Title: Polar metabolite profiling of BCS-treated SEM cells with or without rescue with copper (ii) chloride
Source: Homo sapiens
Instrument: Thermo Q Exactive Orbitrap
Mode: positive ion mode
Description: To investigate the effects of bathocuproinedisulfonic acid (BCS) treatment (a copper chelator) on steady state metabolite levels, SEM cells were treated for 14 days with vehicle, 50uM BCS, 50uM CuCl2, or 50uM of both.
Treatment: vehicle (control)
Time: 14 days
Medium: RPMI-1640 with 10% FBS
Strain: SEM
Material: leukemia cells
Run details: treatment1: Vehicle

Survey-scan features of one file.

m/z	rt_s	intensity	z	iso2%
230.186	457	1.8e6	-	-
156.074	457	1.6e6	-	-
128.071	457	1.1e6	1	-
212.102	457	1.0e6	1	-
170.092	458	2.3e6	1	-
122.081	463	1.1e6	-	-
169.061	463	9.2e5	-	-
187.071	464	5.5e6	1	-
217.082	464	2.8e6	1	-
162.112	467	9.9e6	1	1
274.103	472	1.1e6	1	-
146.118	473	6.6e6	1	-
205.191	481	1.0e6	1	-
249.108	481	8.6e5	-	-
173.201	482	2.3e6	1	-
233.113	482	1.3e6	-	-
129.102	482	8.0e5	-	-
175.108	483	4.0e6	1	-
219.097	483	2.1e6	1	-
104.071	485	2.3e6	1	-
166.053	486	1.6e7	1	5
120.065	486	5.6e6	-	-
172.067	486	3.9e6	-	-
232.081	486	1.7e6	1	-
149.027	486	1.5e6	-	-
203.066	488	2.3e7	1	-
185.056	488	8.5e6	1	-
167.045	488	3.5e6	-	-
137.034	488	2.7e6	1	-
102.055	488	1.5e6	-	-
155.045	488	1.1e6	-	-
163.071	488	8.2e5	-	-
192.050	489	8.6e7	1	1
247.092	489	2.8e6	1	-
171.113	489	2.6e6	-	-
189.037	489	2.0e6	1	-
502.120	489	9.6e5	1	-
333.059	489	8.4e5	-	-
438.099	491	2.6e6	1	-
472.109	491	1.0e6	-	-
130.050	491	8.5e5	-	-
269.039	492	2.3e6	1	-
204.086	492	1.7e6	1	-
385.127	492	1.2e6	1	-
247.057	494	9.3e6	1	2
270.148	494	1.0e6	-	-
205.068	495	6.1e6	1	-
298.093	495	1.3e6	-	-
220.081	495	1.0e6	-	-
212.095	497	5.3e7	1	5
323.011	497	9.9e6	1	9
202.035	497	3.0e6	1	-
183.086	497	2.9e6	-	-
717.055	497	2.7e6	1	47
709.067	497	2.3e6	-	-
319.004	497	2.3e6	1	9
338.049	497	2.1e6	-	-
236.076	497	1.7e6	1	8
344.993	497	1.6e6	-	-
446.052	497	1.4e6	-	-
214.032	497	1.3e6	-	-
444.055	497	1.3e6	-	-
275.087	497	1.3e6	1	-
336.052	497	1.1e6	-	-
448.049	497	1.0e6	-	-
90.055	497	8.2e5	-	-
337.030	498	1.0e7	1	9
713.061	498	6.1e6	1	77
711.064	498	5.0e6	1	-
143.045	498	2.5e6	-	-
258.044	498	1.9e6	-	-
128.034	498	1.8e6	-	-
340.046	498	1.7e6	-	-
168.011	498	1.7e6	-	-
203.055	498	1.6e6	1	-
122.096	498	1.3e6	-	-
319.019	498	1.3e6	1	-
499.056	498	1.2e6	-	-
250.092	498	1.2e6	-	-
168.077	498	1.1e6	-	-
218.066	498	1.1e6	-	-
148.060	498	8.9e5	-	-
174.040	498	8.8e5	-	-
190.071	498	8.7e5	-	-
102.128	498	8.1e5	-	-
199.071	498	8.1e5	-	-
217.082	500	1.3e7	1	-
165.087	500	8.1e6	1	-
303.068	500	2.8e6	1	-
298.112	500	1.4e6	-	-
234.077	501	9.1e5	-	-
319.076	503	2.0e6	1	-
196.073	503	8.7e5	-	-
231.097	509	2.1e6	1	-
141.999	509	8.8e5	-	-
285.058	510	1.1e6	1	-
74.096	512	1.0e6	-	-
252.144	512	9.7e5	1	-
219.097	513	9.1e6	1	1
201.087	515	1.5e6	1	-
